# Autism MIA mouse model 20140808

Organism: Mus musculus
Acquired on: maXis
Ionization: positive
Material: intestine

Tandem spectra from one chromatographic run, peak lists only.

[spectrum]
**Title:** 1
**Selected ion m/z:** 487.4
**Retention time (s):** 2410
177.0,0.13
188.2,0.18
226.0,0.16
267.2,0.13
310.2,0.20
373.2,0.09
401.4,0.15
417.3,0.12
420.9,0.10
423.3,0.12
429.4,0.11
452.5,0.11
481.4,0.10
484.3,0.14
485.1,0.12
485.3,0.16
485.4,0.26
485.4,0.08
487.2,0.12
487.2,0.09
487.3,0.09
487.4,1.00
487.4,0.06
487.5,0.05
487.5,0.04

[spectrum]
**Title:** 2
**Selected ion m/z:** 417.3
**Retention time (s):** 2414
45.9,0.03
52.7,0.17
107.1,0.27
109.1,0.17
200.1,0.17
202.3,0.17
252.2,0.22
318.3,0.26
373.3,0.14
414.3,0.21
414.9,0.07
415.3,0.19
415.3,0.16
415.8,0.31
417.3,1.00

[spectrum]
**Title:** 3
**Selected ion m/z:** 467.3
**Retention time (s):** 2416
151.2,0.28
156.5,0.12
165.1,0.18
198.2,0.21
295.3,0.33
375.3,0.15
395.5,0.03
403.3,0.35
410.7,0.03
426.3,0.15
449.3,0.10
459.9,0.19
460.4,0.12
463.3,0.23
463.9,0.10
464.6,0.10
466.9,0.11
467.3,1.00
467.4,0.20
467.4,0.20

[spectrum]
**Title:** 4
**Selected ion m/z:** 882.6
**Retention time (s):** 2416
61.4,0.27
93.3,0.22
106.4,0.26
125.0,0.25
181.5,0.20
184.1,1.00
188.1,0.22
226.1,0.32
279.3,0.21
280.1,0.31
342.1,0.28
352.9,0.26
525.3,0.27
530.6,0.21
542.5,0.22
616.7,0.25
627.6,0.30
695.5,0.27
697.5,0.25
701.5,0.21
717.1,0.21
725.5,0.20
752.5,0.35
784.6,0.20
806.6,0.20
810.8,0.20
811.6,0.22
811.7,0.24
813.5,0.21
816.0,0.32
820.6,0.25
876.6,0.21
878.6,0.34
879.6,0.50
879.6,0.23
880.6,0.37

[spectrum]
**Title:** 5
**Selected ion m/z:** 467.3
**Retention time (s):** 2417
72.0,0.07
111.0,0.06
139.0,0.06
146.9,0.05
156.0,0.08
175.1,0.08
215.2,0.05
225.8,0.03
231.2,0.05
244.1,0.09
259.1,0.08
272.4,0.07
294.3,0.10
300.1,0.10
334.2,0.04
352.2,0.08
385.3,0.06
401.8,0.07
403.3,0.08
403.8,0.05
405.3,0.06
408.2,0.03
426.3,0.08
451.3,0.05
455.4,0.04
465.3,0.07
467.0,0.06
467.3,1.00
467.5,0.06
467.6,0.05

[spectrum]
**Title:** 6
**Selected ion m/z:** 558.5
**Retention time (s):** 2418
183.6,0.12
215.6,0.12
221.4,0.13
283.3,0.15
303.0,0.19
309.9,0.15
311.2,0.13
327.3,0.15
385.3,0.13
397.3,0.12
431.5,0.17
436.5,0.10
481.3,0.14
486.9,0.15
542.5,0.11
549.1,0.06
555.4,0.12
555.6,0.13
556.6,0.10
558.4,0.15
558.5,1.00
558.7,0.06
558.9,0.06

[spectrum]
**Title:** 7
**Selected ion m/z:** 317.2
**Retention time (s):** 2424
172.4,0.04
227.1,0.26
273.3,0.35
317.2,1.00
317.3,0.22

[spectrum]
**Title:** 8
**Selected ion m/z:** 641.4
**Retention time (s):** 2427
137.9,0.35
178.2,0.33
219.2,0.33
239.1,0.54
262.3,0.55
265.8,0.27
303.1,0.50
307.3,0.33
325.3,0.57
338.3,0.34
347.2,0.26
390.2,0.29
435.3,0.42
435.4,0.32
439.8,0.32
465.4,0.62
465.4,0.45
472.9,0.29
474.2,0.26
505.8,0.28
516.5,0.43
524.7,0.31
527.3,0.33
535.1,0.30
558.3,0.36
573.7,0.27
584.2,0.38
628.6,0.39
633.7,0.29
636.1,0.38
637.5,0.33
639.3,0.27
639.4,0.46
639.5,0.45
639.5,0.43
641.4,1.00

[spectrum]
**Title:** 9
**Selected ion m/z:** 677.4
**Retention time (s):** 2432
111.1,0.16
114.1,0.18
123.5,0.09
163.2,0.10
165.1,0.17
184.1,0.34
209.9,0.08
224.6,0.12
264.3,0.13
273.2,0.11
305.3,0.09
311.3,0.17
321.3,0.12
322.4,0.18
335.3,0.11
338.3,0.36
339.3,0.26
340.4,0.09
364.2,0.12
426.7,0.11
482.4,0.08
497.3,0.09
504.4,0.12
507.0,0.11
530.1,0.14
533.5,0.12
613.5,0.09
629.5,0.12
673.5,0.09
674.4,0.12
674.7,0.15
675.5,0.13
675.5,0.18
677.4,1.00
677.5,0.12
677.6,0.11

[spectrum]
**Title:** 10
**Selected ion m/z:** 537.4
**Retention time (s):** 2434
95.1,0.21
132.0,0.27
139.7,0.13
256.3,0.21
262.3,0.64
263.2,0.28
264.3,0.23
269.1,0.26
298.2,0.24
321.2,0.20
339.2,0.23
361.0,0.19
395.3,0.20
426.4,0.26
432.5,0.14
465.8,0.27
468.3,0.30
477.3,0.27
488.5,0.25
500.5,0.18
504.2,0.20
518.5,0.45
519.5,0.56
519.9,0.22
522.5,0.19
523.5,0.19
534.3,0.15
534.4,0.21
535.3,0.14
535.3,0.16
535.4,0.24
537.3,0.13
537.3,0.20
537.3,0.39
537.4,1.00
537.8,0.16

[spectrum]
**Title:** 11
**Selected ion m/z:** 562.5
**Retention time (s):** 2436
141.1,0.16
154.1,0.27
155.1,0.19
250.3,0.23
262.2,0.23
289.2,0.19
298.4,0.31
396.4,0.19
411.4,0.03
412.1,0.11
432.4,0.19
433.3,0.15
491.3,0.27
497.3,0.19
497.4,0.12
502.3,0.25
505.4,0.23
521.3,0.17
529.5,0.25
544.4,0.16
559.1,0.17
559.3,0.21
559.4,0.37
559.5,0.54
560.3,0.18
560.4,0.35
560.4,0.17
562.3,0.22
562.4,0.19
562.4,0.25
562.5,1.00
562.6,0.17
562.9,0.23

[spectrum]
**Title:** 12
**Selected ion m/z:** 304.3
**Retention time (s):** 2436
65.8,0.30
76.9,0.29
94.9,0.32
194.1,0.13
238.1,0.10
246.2,0.15
258.7,0.26
259.2,0.21
262.1,0.20
272.7,0.18
273.1,0.20
273.7,0.25
286.1,0.17
304.2,0.16
304.3,1.00

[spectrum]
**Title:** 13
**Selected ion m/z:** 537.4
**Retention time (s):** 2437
97.1,0.40
132.5,0.29
149.4,0.32
149.6,0.33
172.2,0.29
172.9,0.33
184.9,0.47
212.2,0.26
220.9,0.26
245.2,0.22
251.3,0.38
255.2,0.30
256.2,0.25
262.3,0.73
263.2,0.55
264.3,0.40
266.3,0.24
267.3,0.27
280.3,0.44
284.3,0.45
309.2,0.26
351.2,0.24
371.1,0.25
432.2,0.30
467.3,0.27
501.5,0.39
518.5,0.47
519.5,0.23
520.5,0.29
520.5,0.24
522.5,0.47
531.4,0.25
534.3,0.24
537.3,0.24
537.4,1.00
537.8,0.24

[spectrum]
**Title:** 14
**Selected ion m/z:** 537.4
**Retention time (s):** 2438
130.6,0.23
184.1,0.23
195.1,0.30
195.3,0.21
245.2,0.21
250.3,0.22
251.3,0.23
252.1,0.22
255.3,0.24
256.3,0.55
262.3,0.90
263.3,0.19
266.3,0.33
269.6,0.24
280.3,0.23
284.3,0.69
285.3,0.24
287.6,0.27
404.3,0.23
426.3,0.23
467.3,0.22
468.3,0.24
473.9,0.23
495.3,0.20
498.3,0.17
505.5,0.23
518.5,0.53
521.6,0.21
522.5,0.31
523.5,0.29
534.3,0.49
534.4,0.28
535.4,0.21
537.4,1.00
537.5,0.19
537.6,0.18

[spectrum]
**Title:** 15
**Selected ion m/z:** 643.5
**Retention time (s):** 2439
49.7,0.18
57.0,0.22
71.8,0.18
121.0,0.24
123.6,0.23
164.6,0.16
186.2,0.28
209.1,0.27
262.3,0.54
280.3,0.14
329.2,0.21
331.1,0.18
335.2,0.17
355.1,0.16
359.3,0.22
363.3,0.19
385.2,0.22
392.3,0.19
408.6,0.18
503.4,0.22
586.3,0.21
589.9,0.18
623.5,0.22
627.3,0.24
628.6,0.17
629.6,0.21
630.8,0.29
635.4,0.14
640.3,0.15
640.4,0.15
640.5,0.15
640.9,0.21
641.4,0.19
641.5,0.14
641.5,0.23
643.5,1.00

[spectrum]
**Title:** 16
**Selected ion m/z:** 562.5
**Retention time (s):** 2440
218.1,0.23
310.1,0.17
324.1,0.29
326.0,0.19
359.3,0.24
364.2,0.20
461.2,0.17
474.3,0.18
485.2,0.05
490.3,0.20
503.3,0.16
546.4,0.15
546.5,0.20
547.5,0.07
555.4,0.12
559.3,0.18
559.4,0.50
559.5,0.22
560.4,0.50
560.5,0.15
562.1,0.14
562.3,0.06
562.4,0.17
562.4,0.27
562.5,1.00

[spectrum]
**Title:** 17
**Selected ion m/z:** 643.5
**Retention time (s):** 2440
187.2,0.15
208.6,0.34
233.1,0.22
247.2,0.27
255.1,0.25
262.3,0.55
263.3,0.23
264.3,0.20
280.3,0.26
282.3,0.23
301.2,0.23
306.3,0.33
339.4,0.21
373.2,0.22
403.1,0.20
411.2,0.23
465.4,0.27
475.3,0.23
567.4,0.17
576.5,0.21
595.4,0.25
607.6,0.21
609.2,0.17
628.6,0.38
629.6,0.28
640.4,0.24
640.5,0.17
640.5,0.18
641.4,0.39
641.6,0.21
643.3,0.29
643.4,0.17
643.4,0.21
643.4,0.34
643.5,0.23
643.5,1.00

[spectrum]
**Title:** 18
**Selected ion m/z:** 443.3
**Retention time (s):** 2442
159.0,0.12
272.2,0.18
302.2,0.09
368.0,0.05
374.2,0.08
375.3,0.14
377.2,0.19
429.2,0.15
435.3,0.11
441.3,0.21
441.3,0.32
443.2,0.23
443.3,0.16
443.3,1.00
443.4,0.17

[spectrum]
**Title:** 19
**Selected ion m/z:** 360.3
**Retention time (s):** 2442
76.5,0.07
85.9,0.04
88.6,0.12
102.6,0.01
138.7,0.09
143.7,0.02
153.7,0.03
226.9,0.07
277.0,0.04
291.2,0.09
297.4,0.07
309.6,0.01
316.1,0.04
322.3,0.11
337.8,0.06
347.5,0.08
357.9,0.10
358.1,0.07
358.2,0.07
358.3,0.08
358.3,0.05
360.2,0.07
360.3,1.00
360.4,0.13
360.4,0.03
360.5,0.03

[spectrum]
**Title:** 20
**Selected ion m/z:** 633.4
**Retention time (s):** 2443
121.0,0.08
137.1,0.05
144.2,0.08
181.1,0.10
184.1,0.10
233.1,0.06
253.0,0.07
262.3,0.05
336.9,0.05
339.3,0.07
341.7,0.07
342.2,0.09
472.4,0.05
485.2,0.05
488.5,0.06
493.4,0.05
494.4,0.05
502.1,0.06
502.2,0.06
502.4,0.06
504.6,0.10
551.2,0.06
562.5,0.05
569.3,0.05
570.2,0.06
587.5,0.07
613.5,0.05
630.4,0.07
630.5,0.08
630.6,0.06
631.1,0.07
631.4,0.06
631.5,0.06
633.3,0.05
633.4,1.00
633.6,0.06

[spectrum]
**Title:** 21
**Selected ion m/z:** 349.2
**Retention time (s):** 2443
82.8,0.02
136.1,0.07
152.7,0.18
211.3,0.10
235.0,0.09
305.3,0.05
315.3,0.16
349.2,1.00
349.3,0.11

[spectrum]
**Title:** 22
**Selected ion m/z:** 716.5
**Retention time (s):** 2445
50.7,0.14
54.9,0.15
97.4,0.13
101.6,0.13
109.1,0.14
120.0,0.12
125.1,0.15
135.1,0.15
150.1,0.15
163.1,0.11
184.1,1.00
185.1,0.12
214.1,0.12
237.2,0.13
238.2,0.12
265.3,0.18
280.3,0.13
308.3,0.19
311.3,0.11
313.3,0.12
337.3,0.11
338.3,0.17
339.3,0.13
377.3,0.13
378.3,0.13
381.3,0.12
547.5,0.14
573.5,0.17
575.5,0.66
576.5,0.38
577.5,0.57
578.5,0.37
714.5,0.13
716.2,0.14
716.4,0.14
716.5,0.36

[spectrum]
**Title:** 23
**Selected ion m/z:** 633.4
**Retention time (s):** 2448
109.1,0.12
125.0,0.12
135.1,0.11
250.1,0.17
260.4,0.12
292.1,0.17
309.3,0.11
310.2,0.09
319.2,0.11
349.2,0.11
366.7,0.11
381.3,0.11
411.1,0.16
493.4,0.15
539.9,0.11
563.4,0.12
563.5,0.09
566.2,0.11
566.5,0.10
571.3,0.11
572.7,0.14
589.4,0.10
593.4,0.09
606.0,0.14
614.3,0.12
630.4,0.12
630.5,0.16
630.9,0.13
631.3,0.20
631.4,0.17
631.4,0.31
631.5,0.12
631.5,0.10
633.4,1.00
633.5,0.13
633.6,0.15

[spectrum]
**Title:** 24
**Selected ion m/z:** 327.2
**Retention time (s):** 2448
91.1,0.20
107.3,0.04
123.0,0.24
181.1,0.10
219.1,0.25
268.3,0.27
289.1,0.32
323.8,0.24
325.2,0.30
325.3,0.31
327.2,1.00
327.3,0.25

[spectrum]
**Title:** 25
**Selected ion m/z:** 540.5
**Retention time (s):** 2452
99.4,0.18
138.6,0.20
187.1,0.29
233.5,0.25
240.3,0.34
255.3,0.20
257.3,0.19
264.3,0.23
264.3,0.32
266.3,0.17
282.3,0.28
284.3,0.23
284.3,0.25
285.3,0.28
327.2,0.18
340.8,0.23
341.3,0.28
383.2,0.23
405.2,0.23
460.4,0.25
480.3,0.17
481.3,0.23
501.3,0.23
521.9,0.30
522.5,0.49
523.6,0.18
524.5,0.29
524.5,0.18
536.6,0.28
537.4,0.46
537.5,0.25
538.4,0.38
538.5,0.25
538.6,0.23
540.4,0.24
540.5,1.00

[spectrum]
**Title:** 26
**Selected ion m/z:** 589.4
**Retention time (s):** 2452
80.0,0.05
102.1,0.51
165.1,0.45
184.1,0.27
216.1,0.22
251.2,0.26
341.3,0.26
349.2,0.26
383.1,0.33
414.1,0.36
418.3,0.45
455.3,0.23
459.3,0.33
511.3,0.27
527.3,0.21
544.4,0.23
555.5,0.38
582.5,0.17
582.6,0.34
585.4,0.30
586.3,0.44
586.4,0.40
586.5,0.21
586.5,0.38
587.4,0.26
587.4,0.29
587.5,0.36
587.5,0.28
587.5,0.22
587.6,0.34
589.4,1.00
589.5,0.23
589.5,0.46
589.7,0.30

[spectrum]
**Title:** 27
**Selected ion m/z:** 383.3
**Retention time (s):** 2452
217.2,0.22
225.2,0.18
228.1,0.20
229.1,0.22
237.4,0.14
289.3,0.12
368.2,0.14
371.9,0.09
381.3,0.17
381.3,0.27
383.2,0.11
383.3,1.00
383.3,0.20

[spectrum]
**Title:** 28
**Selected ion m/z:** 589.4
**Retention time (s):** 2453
120.1,0.03
165.1,0.18
183.7,0.16
184.1,0.29
250.1,0.13
368.9,0.17
423.3,0.15
444.4,0.18
460.4,0.13
465.4,0.04
490.8,0.08
501.3,0.15
517.4,0.15
524.4,0.11
543.4,0.17
554.1,0.15
572.8,0.17
574.2,0.16
584.1,0.07
586.4,0.20
586.4,0.12
586.5,0.10
586.5,0.16
586.9,0.06
586.9,0.05
587.3,0.15
587.3,0.17
587.4,0.14
587.5,0.25
587.6,0.12
589.3,0.15
589.4,1.00
589.5,0.18
589.5,0.20

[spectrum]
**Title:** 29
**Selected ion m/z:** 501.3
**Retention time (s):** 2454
127.5,0.34
161.1,0.35
186.0,0.37
194.1,0.45
259.2,0.32
269.1,0.32
294.2,0.19
321.1,0.17
322.1,0.16
368.2,0.35
372.2,0.54
373.3,0.24
455.3,0.31
457.2,0.25
461.3,0.29
464.2,0.41
477.4,0.28
478.4,0.33
486.3,0.24
499.2,0.28
499.3,0.14
499.4,0.29
499.4,0.25
501.3,0.30
501.3,1.00
501.4,0.34

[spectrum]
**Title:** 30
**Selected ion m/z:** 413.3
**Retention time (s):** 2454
94.3,0.05
133.1,0.20
160.1,0.38
217.2,0.27
229.0,0.22
295.0,0.36
309.4,0.30
336.3,0.38
349.2,0.30
371.2,0.32
374.5,0.41
378.3,0.37
406.3,0.07
410.3,0.22
413.3,1.00

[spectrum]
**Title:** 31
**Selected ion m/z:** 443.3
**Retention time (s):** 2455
55.2,0.27
310.2,0.25
310.9,0.27
319.2,0.16
327.3,0.22
369.4,0.17
380.0,0.26
425.3,0.23
427.2,0.25
439.4,0.12
440.4,0.18
441.3,0.40
441.4,0.23
443.3,0.20
443.3,1.00

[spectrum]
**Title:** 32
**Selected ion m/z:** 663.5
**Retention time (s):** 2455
133.0,0.09
184.1,0.42
259.2,0.09
275.1,0.15
307.2,0.16
313.3,0.13
361.3,0.16
373.1,0.13
374.3,0.12
411.0,0.11
474.3,0.10
521.4,0.13
521.5,0.11
522.5,0.11
523.2,0.06
523.5,0.11
529.9,0.07
576.4,0.09
593.4,0.10
625.0,0.15
644.5,0.13
658.9,0.07
659.4,0.11
659.5,0.13
660.4,0.13
660.5,0.10
660.6,0.16
661.4,0.13
661.5,0.10
661.5,0.07
661.5,0.15
661.6,0.16
663.4,0.13
663.5,1.00
663.5,0.14
663.8,0.06

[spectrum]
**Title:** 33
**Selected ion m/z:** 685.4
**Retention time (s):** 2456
135.1,0.38
147.0,0.50
184.1,0.34
195.7,0.48
219.2,0.46
233.2,0.38
237.2,0.44
244.2,0.40
257.1,0.38
284.3,0.31
339.1,0.30
342.0,0.47
344.3,0.47
349.2,0.38
352.2,0.38
467.4,0.28
545.5,0.35
547.5,0.56
547.5,0.35
548.5,0.50
580.2,0.37
610.2,0.30
618.5,0.41
624.9,0.34
627.4,0.34
629.4,0.33
669.4,0.41
682.0,0.51
682.6,0.29
683.4,0.41
683.5,0.30
683.6,0.37
685.3,0.30
685.4,1.00
685.6,0.33
685.6,0.37

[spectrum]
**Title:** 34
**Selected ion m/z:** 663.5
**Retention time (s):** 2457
125.0,0.12
134.3,0.21
136.5,0.11
166.1,0.21
250.3,0.17
311.3,0.12
359.7,0.20
360.3,0.21
363.4,0.17
409.3,0.10
418.4,0.17
428.9,0.26
461.4,0.13
519.4,0.16
520.4,0.15
520.5,0.13
521.4,0.21
559.1,0.22
569.5,0.14
576.4,0.16
603.2,0.12
611.4,0.18
619.4,0.17
623.7,0.11
624.0,0.16
644.4,0.21
645.4,0.14
659.2,0.11
660.5,0.14
661.4,0.26
661.5,0.13
661.5,0.16
661.5,0.17
661.6,0.10
663.5,1.00
663.5,0.20

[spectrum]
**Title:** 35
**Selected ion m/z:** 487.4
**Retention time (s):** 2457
84.0,0.18
123.5,0.04
212.8,0.17
218.2,0.28
312.3,0.24
349.2,0.48
445.3,0.24
470.3,0.14
485.3,0.23
485.3,0.23
485.4,0.27
487.3,0.27
487.4,1.00
487.4,0.27
487.5,0.07

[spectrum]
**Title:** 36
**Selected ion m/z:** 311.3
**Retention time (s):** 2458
65.5,0.29
85.6,0.32
87.2,0.26
197.8,0.30
209.1,0.23
309.1,0.40
309.2,0.34
309.2,0.23
311.3,1.00

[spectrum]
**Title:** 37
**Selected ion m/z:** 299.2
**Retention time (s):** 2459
53.5,0.04
88.4,0.34
97.1,0.08
174.5,0.33
241.1,0.26
261.2,0.37
283.2,0.34
295.2,0.10
297.0,0.25
299.1,0.08
299.2,1.00
299.3,0.27

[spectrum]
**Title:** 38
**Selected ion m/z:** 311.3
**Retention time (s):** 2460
168.2,0.04
182.9,0.17
184.1,0.27
211.3,0.25
225.4,0.25
260.0,0.04
298.2,0.21
309.1,0.40
309.2,0.45
309.2,0.22
311.2,0.19
311.3,1.00

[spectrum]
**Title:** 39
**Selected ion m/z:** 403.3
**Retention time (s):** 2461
99.0,0.22
124.5,0.08
203.2,0.14
226.3,0.25
231.2,0.16
233.8,0.15
284.3,0.15
314.9,0.14
331.6,0.14
336.9,0.15
340.3,0.11
349.2,0.10
384.2,0.12
400.4,0.14
403.3,1.00

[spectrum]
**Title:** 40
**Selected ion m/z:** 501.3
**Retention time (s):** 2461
62.1,0.16
90.1,0.24
94.3,0.02
121.0,0.19
155.3,0.14
162.3,0.17
244.4,0.02
287.1,0.06
340.0,0.02
343.3,0.14
389.7,0.17
430.9,0.11
458.4,0.14
465.8,0.16
485.3,0.16
494.1,0.16
498.4,0.09
499.3,0.13
499.4,0.13
499.4,0.18
501.1,0.14
501.2,0.12
501.2,0.13
501.3,1.00
501.4,0.35
501.5,0.18
